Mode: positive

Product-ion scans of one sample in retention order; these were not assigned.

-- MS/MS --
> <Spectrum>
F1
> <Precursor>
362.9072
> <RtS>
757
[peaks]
90.9771:13
123.1157:9
158.9621:100
161.0224:12
161.0906:6
187.9534:15
209.1232:8
226.9483:10
230.0553:17
231.0589:9
232.0547:16
233.0510:11
235.0361:12
240.0558:24
253.2111:10
257.0799:14
271.0791:10
275.1970:11
334.1583:8
359.9887:13
360.7103:7
361.1640:9

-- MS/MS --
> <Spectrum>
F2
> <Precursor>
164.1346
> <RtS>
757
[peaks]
106.0654:5
107.0679:6
108.0752:6
117.0750:7
118.9863:6
119.0579:7
120.0796:10
121.0833:13
132.0613:5
132.0796:6
134.0968:94
135.1032:100
136.1099:16
136.1496:5
136.8425:4
146.1086:5
147.1304:7
148.1115:17
149.1182:20
150.1236:13

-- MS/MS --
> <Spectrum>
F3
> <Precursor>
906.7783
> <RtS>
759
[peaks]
158.9646:32
226.9505:54
227.9580:8
228.9529:12
242.9218:7
253.9440:9
294.9369:21
296.0546:8
312.0019:8
332.1869:8
362.9225:100
363.9315:7
378.9120:9
430.9137:71
431.9171:23
432.9174:16
497.8470:8
498.9001:70
499.9158:14
501.8694:12
528.9124:8
566.8907:75
634.8718:14
639.0889:8
702.8663:16
770.8595:14
838.8054:7
903.7386:8

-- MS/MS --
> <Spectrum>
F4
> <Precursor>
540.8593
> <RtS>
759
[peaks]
95.0846:16
119.0865:20
123.0433:15
129.9891:19
132.9873:14
133.1034:18
145.0981:16
147.1164:17
158.9623:30
159.1219:16
197.1383:16
200.9510:100
201.9596:14
226.9541:28
228.9532:14
237.1100:16
243.9383:19
255.2801:18
265.9600:25
267.2044:38
268.3051:15
268.9281:14
282.3098:25
292.2114:20
315.1878:14
488.8427:16
539.3564:26
540.8517:22

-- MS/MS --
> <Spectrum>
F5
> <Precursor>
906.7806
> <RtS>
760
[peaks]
150.1228:6
159.9695:8
200.9575:6
216.9203:6
226.9543:57
247.1281:6
265.9575:6
294.9434:8
352.9158:6
362.9265:41
363.9319:11
417.9066:6
428.2878:7
430.9145:100
432.9214:10
498.9009:52
498.9574:6
499.8988:8
501.8997:6
566.8956:21
567.8869:7
568.8851:7
605.9294:7
634.8788:16
636.8776:6
702.8660:7
769.2085:6
770.8487:7

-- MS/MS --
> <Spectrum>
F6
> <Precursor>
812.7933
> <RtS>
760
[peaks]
135.1024:20
137.0576:9
150.1279:100
151.1267:10
200.9462:9
226.9527:21
242.9302:10
265.9607:10
266.9743:9
333.9567:9
378.9171:9
401.9392:10
418.0327:9
431.9215:12
447.9064:10
469.9441:9
470.9266:11
472.9058:23
474.9583:9
498.8988:12
521.1754:9
537.9207:10
540.8859:29
542.9382:9
543.0123:10
608.8852:19
610.9138:9
793.6753:10

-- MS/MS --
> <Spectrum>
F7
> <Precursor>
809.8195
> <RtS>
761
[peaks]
123.1209:24
150.1286:39
200.9489:18
226.9532:100
265.9614:77
266.9711:22
268.9447:16
268.9665:18
295.9528:15
309.1059:18
336.9248:38
363.9363:16
401.9453:28
420.8818:17
431.9221:18
432.9173:16
466.2438:26
469.9316:34
471.9551:16
498.9038:21
507.1501:21
535.9999:18
540.8904:28
542.8593:15
577.9111:15
580.9243:18
651.8932:18
719.8693:17

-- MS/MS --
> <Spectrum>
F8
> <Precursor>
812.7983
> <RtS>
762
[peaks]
120.0819:19
146.1196:17
150.1270:100
151.1345:30
226.9530:94
227.9679:16
270.9735:13
294.9400:15
336.9306:13
401.9394:23
402.9662:15
404.9316:15
420.8791:19
430.9164:13
446.8891:14
469.9301:15
470.9324:13
472.9030:16
473.9171:12
498.9118:13
540.9006:18
608.8877:28
634.8718:12
673.8876:16
718.8521:21
747.5302:13
770.8312:14
786.8244:17

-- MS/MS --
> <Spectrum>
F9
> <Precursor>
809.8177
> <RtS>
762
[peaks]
133.0914:18
150.1281:77
151.1345:21
176.9429:15
226.9518:100
265.9649:31
267.1866:17
294.9407:27
303.1976:19
336.9308:48
362.9323:37
401.9350:28
404.9141:38
430.9023:27
431.9337:15
447.8994:17
447.9373:15
469.9828:17
471.9393:18
472.9128:26
539.2040:17
540.9028:15
556.8704:18
598.8438:15
605.8823:18
745.6704:17
806.5013:15
807.5302:16

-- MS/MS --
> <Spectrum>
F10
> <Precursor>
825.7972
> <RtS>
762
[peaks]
150.1257:15
158.9582:16
226.9516:100
252.9729:17
265.9566:17
362.9270:29
430.9197:13
433.3826:13
486.9072:13
515.9109:13
554.9090:13
556.8845:21
556.9174:14
557.8712:14
608.8883:14
620.9800:14
624.8271:16
624.8589:25
647.5934:15
686.4212:15
686.9740:13
687.9550:14
691.9227:14
745.8698:14
760.7974:20
770.8456:14
809.9130:18
822.4954:14

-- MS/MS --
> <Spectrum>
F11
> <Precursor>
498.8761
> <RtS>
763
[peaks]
90.9866:19
158.9801:100
159.0043:7
159.9841:8
161.0393:8
176.9984:5
200.9689:5
219.2078:4
226.9745:77
227.9747:5
228.9869:5
247.9291:3
294.9629:4
298.9485:4
309.2170:5
329.2021:4
366.9362:4
385.9371:4

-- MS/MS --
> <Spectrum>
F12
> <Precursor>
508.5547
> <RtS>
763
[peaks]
106.9618:53
135.0145:30
151.1490:45
153.0488:45
158.9819:100
199.0071:56
200.9689:48
226.9758:74
230.9534:49
231.7980:55
255.0176:46
282.1599:34
298.9650:62
303.0014:51
329.2599:37
333.3099:49
349.2289:48
362.1141:43
371.2070:46
382.3678:51
387.2128:48
393.3425:29
443.3835:40
447.3148:35
469.4583:32

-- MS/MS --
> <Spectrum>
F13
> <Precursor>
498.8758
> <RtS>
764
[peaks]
90.9910:11
158.9899:100
159.9920:9
161.0642:5
226.9881:63
227.9947:5
242.0903:3
362.9963:4
467.8882:3
495.6504:3
496.8892:4

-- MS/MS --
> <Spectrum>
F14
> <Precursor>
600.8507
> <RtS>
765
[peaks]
130.1505:7
158.9910:31
200.9867:7
226.9876:100
227.0219:11
227.9847:9
287.2076:7
294.9856:6
295.1582:7
326.9551:13
329.2979:7
334.0027:8
362.9841:43
364.9899:6
394.9390:9
430.9850:49
431.9908:8
432.9921:9
437.2599:8
449.0190:7
465.2964:7
469.9915:8
498.9797:18
531.5742:7
559.6569:7
566.9883:13
568.4822:8
568.9711:7

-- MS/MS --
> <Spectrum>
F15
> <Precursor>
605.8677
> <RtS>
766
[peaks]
130.0022:32
158.9789:13
197.9949:26
200.9743:100
201.9789:18
221.9976:16
223.1906:16
226.9732:55
227.9702:17
227.9913:13
230.0726:14
253.1379:23
265.9866:34
268.9669:15
282.3387:24
284.3112:14
294.9948:18
295.1281:15
299.1145:17
310.0169:14
321.2001:14
333.9852:16
336.9628:21
411.2344:14
465.2903:14
535.3446:16
538.3790:20
603.4280:12

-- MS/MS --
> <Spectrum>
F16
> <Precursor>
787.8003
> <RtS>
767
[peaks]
158.9677:51
171.0144:20
183.1033:18
200.9589:40
226.9575:100
227.9610:18
242.9342:32
243.9475:20
243.9783:19
268.9358:17
362.9408:43
378.9097:21
379.9309:20
401.9330:17
430.9279:49
440.8527:22
445.9738:18
447.9107:30
448.9334:18
498.9119:32
499.9371:19
515.9088:20
524.7157:19
584.9753:19
585.9721:22
624.8781:18
702.8751:21
736.8979:23

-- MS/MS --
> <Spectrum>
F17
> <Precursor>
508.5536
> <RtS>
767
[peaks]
137.0657:66
158.9708:67
167.0067:40
174.9511:50
176.0690:91
216.9229:63
226.9610:100
256.3131:61
264.1206:41
270.3246:47
284.3465:81
305.1759:79
312.8374:43
366.8977:46
371.8395:27
387.2078:69
406.1856:43
425.8063:53
436.3138:60
441.3041:71
466.2513:46
505.3494:83

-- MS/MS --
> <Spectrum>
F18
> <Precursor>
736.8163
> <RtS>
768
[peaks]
106.9483:14
158.9662:23
226.9495:100
294.9378:22
362.9280:42
379.9064:21
429.9417:10
430.8417:10
430.9126:34
431.9254:11
432.8931:11
463.2711:10
464.8874:11
477.8843:13
498.9042:20
529.8530:11
530.8705:9
566.8948:43
600.8550:11
601.2502:10
619.8428:9
634.8715:37
671.5925:10
702.8569:19
703.8915:10
733.5529:9
734.5409:11
734.5560:10

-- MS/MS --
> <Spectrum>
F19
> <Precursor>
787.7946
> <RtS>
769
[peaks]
135.0000:13
158.9595:24
226.9501:100
242.9189:14
243.9422:17
245.9231:14
265.9521:13
294.9276:19
310.9291:26
311.9230:15
362.9207:42
378.8990:22
379.9530:14
422.8978:14
430.9247:15
432.9055:13
446.9598:13
447.9088:17
488.8711:17
527.7570:16
534.3013:14
537.9232:14
647.5912:23
648.5757:13
649.5679:13
685.4180:14
784.7291:14
785.6198:13

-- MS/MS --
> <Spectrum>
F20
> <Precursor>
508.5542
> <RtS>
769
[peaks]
128.9532:69
129.9880:79
158.9645:100
200.9487:52
225.0720:57
226.9434:90
228.9490:80
240.2696:31
242.9765:38
255.0031:70
279.1526:83
371.1624:51
372.1419:59
375.2042:36
378.2248:53
385.3995:65
433.4067:44
441.3480:52
444.2417:44
448.4421:46
491.2634:64
505.3057:69
506.5233:42
506.7025:27

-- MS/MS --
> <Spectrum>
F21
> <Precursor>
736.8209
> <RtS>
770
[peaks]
158.9632:24
200.2005:11
226.9494:100
265.9652:11
294.9357:27
352.9131:12
362.9292:66
393.0481:10
401.9399:12
430.9106:26
431.9055:29
432.9099:10
463.8798:9
464.1070:12
464.9348:9
469.9130:10
498.0269:9
498.9021:20
530.8661:11
566.8751:20
604.9111:9
634.8668:18
635.8952:11
670.3659:11
702.8802:13
704.8531:12
719.8638:12
720.9055:10

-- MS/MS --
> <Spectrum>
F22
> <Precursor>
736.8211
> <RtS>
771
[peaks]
158.9619:9
226.9505:100
227.9506:18
240.9706:11
254.9811:8
257.9291:8
294.9408:10
304.9297:10
336.9250:8
339.0691:8
362.9221:42
394.8772:10
430.9127:23
431.9293:7
462.8304:7
465.2054:9
498.8943:25
537.9053:10
538.5933:8
566.8878:10
599.5576:7
601.1971:8
634.8697:13
635.8855:7
665.5468:7
702.8549:12
702.9632:9
733.5901:10

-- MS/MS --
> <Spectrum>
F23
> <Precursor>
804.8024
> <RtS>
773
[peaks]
158.9652:15
198.2233:14
226.9506:100
294.9357:12
295.0442:13
295.1981:13
310.9997:14
362.9270:40
411.5004:22
430.9093:85
432.2351:13
432.3308:13
462.8949:12
463.8716:13
469.9307:15
498.9011:22
503.2194:13
505.1856:14
520.2636:12
566.9368:13
597.8546:12
634.8830:36
634.9377:13
636.8748:12
702.8740:28
735.1413:13
771.5731:12
772.8617:14

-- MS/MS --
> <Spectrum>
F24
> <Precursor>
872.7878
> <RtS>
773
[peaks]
158.9648:23
211.1223:14
226.9507:100
249.1517:13
278.1862:17
305.9524:18
362.9263:63
420.8913:14
421.1445:15
430.9170:66
431.9214:13
462.8651:15
498.9001:14
546.8182:18
566.8849:19
568.8860:17
598.8574:14
598.9256:14
605.9106:14
608.8732:17
673.8234:20
673.8699:13
702.8630:14
706.8260:15
736.8841:15
763.8477:21
770.8470:14
771.8531:15

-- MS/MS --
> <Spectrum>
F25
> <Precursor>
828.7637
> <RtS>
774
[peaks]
158.9587:19
226.9511:100
265.9546:16
294.9487:17
352.8965:51
353.0407:14
362.9162:36
363.9264:16
369.1960:15
404.9056:18
404.9174:15
419.9203:16
420.8777:22
421.8934:15
422.8750:32
430.9192:17
432.9063:26
488.8642:16
489.8802:17
499.9035:15
514.8488:14
541.8918:14
556.8679:18
566.8801:15
608.8665:18
682.8217:14
702.8562:25
744.9136:16

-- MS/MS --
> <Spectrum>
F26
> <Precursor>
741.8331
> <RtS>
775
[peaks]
90.9730:16
140.1471:17
158.9659:18
200.9476:63
226.9503:100
243.0296:14
243.9488:22
263.1623:14
265.9637:82
294.9347:17
333.9470:17
336.9228:52
353.8863:16
355.9221:15
362.9279:41
369.2266:20
401.2145:15
401.9164:40
401.9442:31
404.9228:14
405.9241:15
430.8975:31
446.9055:15
459.2728:20
498.8931:20
566.8659:18
598.8479:15
739.6653:23

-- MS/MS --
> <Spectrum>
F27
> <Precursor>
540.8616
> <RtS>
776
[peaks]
129.9913:17
130.9874:9
132.9892:11
133.1039:10
135.0039:14
158.9625:33
159.9635:10
197.9743:15
200.9537:100
211.1513:17
226.9501:25
236.9775:12
242.9211:12
265.9578:14
268.9306:14
270.2311:9
292.2241:11
309.2475:8
336.9326:9
339.1610:14
360.3211:15
367.1302:13
457.3838:10
492.5464:12
493.5387:14
537.5689:13
538.5793:10
539.3515:10

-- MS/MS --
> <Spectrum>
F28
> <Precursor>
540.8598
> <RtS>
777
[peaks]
129.9860:13
132.9639:11
134.1023:14
134.9980:24
158.9642:32
164.1156:11
168.0834:12
173.0817:14
186.1326:14
189.0136:14
197.9779:18
200.9495:100
201.9574:16
202.9586:15
226.9503:32
242.9118:11
243.9613:12
244.9259:11
254.2814:24
266.9792:12
282.3096:17
315.9117:12
446.3635:11
480.7436:13
502.5681:11
538.5523:14
539.1991:11
540.8594:13

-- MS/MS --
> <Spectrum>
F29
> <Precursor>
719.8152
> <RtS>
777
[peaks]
158.9686:38
200.9494:21
226.9513:100
242.9289:16
243.9398:41
244.9727:16
265.0965:15
265.9612:20
267.2232:19
294.9367:33
333.9474:13
338.9339:15
362.9288:30
363.9341:17
378.9575:15
379.8988:14
380.9164:22
396.9169:13
404.9305:19
430.9171:17
446.9271:13
447.2048:15
447.8947:14
462.8737:15
566.8945:18
648.5614:17
649.5544:14
692.7909:13

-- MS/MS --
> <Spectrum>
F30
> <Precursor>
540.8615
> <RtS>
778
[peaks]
130.0087:11
135.0058:13
137.1291:12
158.9624:54
169.0007:11
177.1611:11
180.9479:11
185.1293:12
197.9727:13
200.9515:100
203.1856:14
215.0589:16
221.1190:13
226.9537:47
228.1913:14
241.1965:17
243.9401:14
254.2732:13
259.1711:13
264.1965:14
268.2979:12
282.3143:12
283.2581:14
311.9342:11
340.1844:15
361.2776:12
466.8558:14
482.5257:14

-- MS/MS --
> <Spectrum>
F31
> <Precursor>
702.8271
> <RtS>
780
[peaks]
158.9633:20
226.9511:100
228.9526:4
294.9373:6
362.9250:19
430.9146:11
498.8959:4

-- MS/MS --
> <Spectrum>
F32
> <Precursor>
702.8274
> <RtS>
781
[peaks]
158.9629:21
226.9504:100
227.9562:11
294.9367:15
362.9261:33
430.9131:20

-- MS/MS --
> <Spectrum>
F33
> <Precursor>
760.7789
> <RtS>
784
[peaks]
183.1175:14
216.9185:20
218.9181:11
226.9489:100
265.9662:11
285.9204:12
294.9396:17
295.9373:11
311.9166:12
336.9285:12
350.9536:14
352.9004:28
362.9221:38
420.8771:17
472.8939:12
482.9497:11
488.8743:11
498.8845:11
540.9031:20
556.8888:11
566.8803:12
586.8840:11
608.8859:13
638.8858:10
662.8497:13
695.5647:11
719.7796:12
750.7808:13

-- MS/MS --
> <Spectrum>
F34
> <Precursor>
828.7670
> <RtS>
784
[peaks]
129.9860:15
158.9639:18
226.9492:100
228.9495:14
229.7361:15
352.9004:17
362.9302:37
404.9158:19
419.3659:15
420.8762:31
421.9097:14
422.8881:24
430.9149:80
446.8934:14
472.9056:14
489.8627:16
490.8763:16
491.9660:24
556.8592:34
566.8984:16
624.8528:37
625.8546:18
692.8204:26
694.8192:21
744.8921:15
745.8212:19
761.7980:14
826.6054:15

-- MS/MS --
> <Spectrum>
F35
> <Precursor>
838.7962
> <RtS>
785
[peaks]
158.9637:7
226.9508:51
227.9466:3
294.9372:23
362.9252:53
363.9291:6
364.9244:4
430.9109:100
430.9898:3
431.9150:11
432.9099:7
498.8972:18
566.8923:11
614.3655:3
634.8768:5
702.8809:3
770.8510:6

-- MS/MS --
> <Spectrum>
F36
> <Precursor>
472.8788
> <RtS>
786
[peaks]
107.9675:23
130.9907:19
134.0191:35
135.0047:24
158.9589:67
174.9507:62
200.9509:100
202.7599:14
202.9527:18
212.1064:13
216.0110:36
226.9475:51
239.0774:38
242.9394:25
243.9299:23
263.0909:27
266.1308:14
266.9626:35
267.1122:26
281.1781:35
413.2541:32
424.7131:26
425.9608:11
431.7472:18
448.7796:17
470.1418:20
471.2609:28
471.3276:33

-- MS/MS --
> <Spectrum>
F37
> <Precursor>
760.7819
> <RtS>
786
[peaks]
118.9688:9
129.9836:9
158.9639:18
200.9535:27
216.9259:20
226.9520:100
265.9620:9
284.9348:10
303.1667:10
336.9236:13
352.8945:22
362.9272:22
363.9222:19
364.9235:11
420.8752:13
421.9191:10
422.8838:10
430.9099:27
431.9209:11
472.9026:16
488.9023:9
494.5555:10
498.8965:11
540.8785:15
608.8825:21
620.5272:11
666.8462:9
669.6552:9

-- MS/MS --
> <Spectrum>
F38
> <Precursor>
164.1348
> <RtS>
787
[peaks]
94.0797:4
104.0459:7
105.0531:8
106.0656:6
107.0699:4
108.0813:6
118.0675:7
120.0802:16
121.0854:7
134.0961:97
134.8499:4
135.1037:100
135.9150:5
135.9939:4
136.1095:18
137.0706:3
146.1080:7
148.1103:21
149.1198:39
150.1242:6

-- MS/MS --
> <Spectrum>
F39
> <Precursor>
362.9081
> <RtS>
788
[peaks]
90.9773:17
121.0904:9
148.1124:7
149.1190:6
158.9637:100
158.9985:6
159.0177:7
181.0818:6
191.1593:7
212.0454:8
225.1531:6
226.9506:37
227.0324:5
228.0380:13
230.0591:93
231.0595:14
232.0594:48
233.0586:12
237.9498:5
240.0542:70
240.0846:6
241.0692:10
242.0008:6
242.0538:13
248.8347:8
270.3097:8
282.0703:6
361.1709:8

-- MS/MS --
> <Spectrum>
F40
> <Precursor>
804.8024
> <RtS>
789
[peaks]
106.9506:4
158.9633:15
224.1359:4
226.9519:100
227.9516:7
294.9345:18
362.9269:26
363.9217:7
364.9372:8
365.9187:5
402.1161:5
430.9139:34
430.9956:4
431.9280:8
462.8738:5
498.9041:24
531.8626:5
556.8748:4
566.8898:15
567.8904:4
568.9104:5
598.8580:5
634.8734:17
702.8622:23
704.8563:6
770.8500:15
771.8403:10
802.4498:5

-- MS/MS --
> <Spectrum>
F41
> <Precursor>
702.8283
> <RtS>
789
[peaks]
158.9630:18
226.9507:100
294.9376:10
362.9248:30
430.9127:17
498.8966:5
566.8865:3

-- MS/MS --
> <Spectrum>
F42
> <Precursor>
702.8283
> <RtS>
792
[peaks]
158.9633:13
226.9515:100
227.9537:6
294.9410:8
362.9265:35
363.9327:4
430.9131:15
498.9000:4

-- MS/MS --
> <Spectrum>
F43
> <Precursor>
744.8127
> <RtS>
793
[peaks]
158.9628:46
174.9381:11
200.9500:100
226.9525:55
227.9603:10
242.9246:10
244.1297:10
270.9715:10
292.9123:10
310.9295:11
336.9285:88
337.9330:31
353.9059:10
362.9227:23
404.9143:40
430.9144:39
442.8813:11
446.8607:10
448.8865:16
472.9035:12
499.9135:11
540.8908:14
541.8862:11
564.5431:11
566.9117:14
582.8918:12
608.8871:13
660.2404:10

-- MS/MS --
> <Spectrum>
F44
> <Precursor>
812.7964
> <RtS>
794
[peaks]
126.0929:16
158.9628:27
158.9889:16
200.9519:34
226.9511:82
227.9576:30
272.9476:18
294.9359:16
297.9410:15
302.9048:16
310.9237:20
336.9249:100
340.2112:17
362.9279:23
404.8436:21
404.9142:61
405.9109:31
430.9090:22
444.9113:16
446.8847:26
472.9006:18
476.9041:16
540.8832:36
540.9163:18
541.8976:18
576.8525:25
576.8860:20
582.8707:16
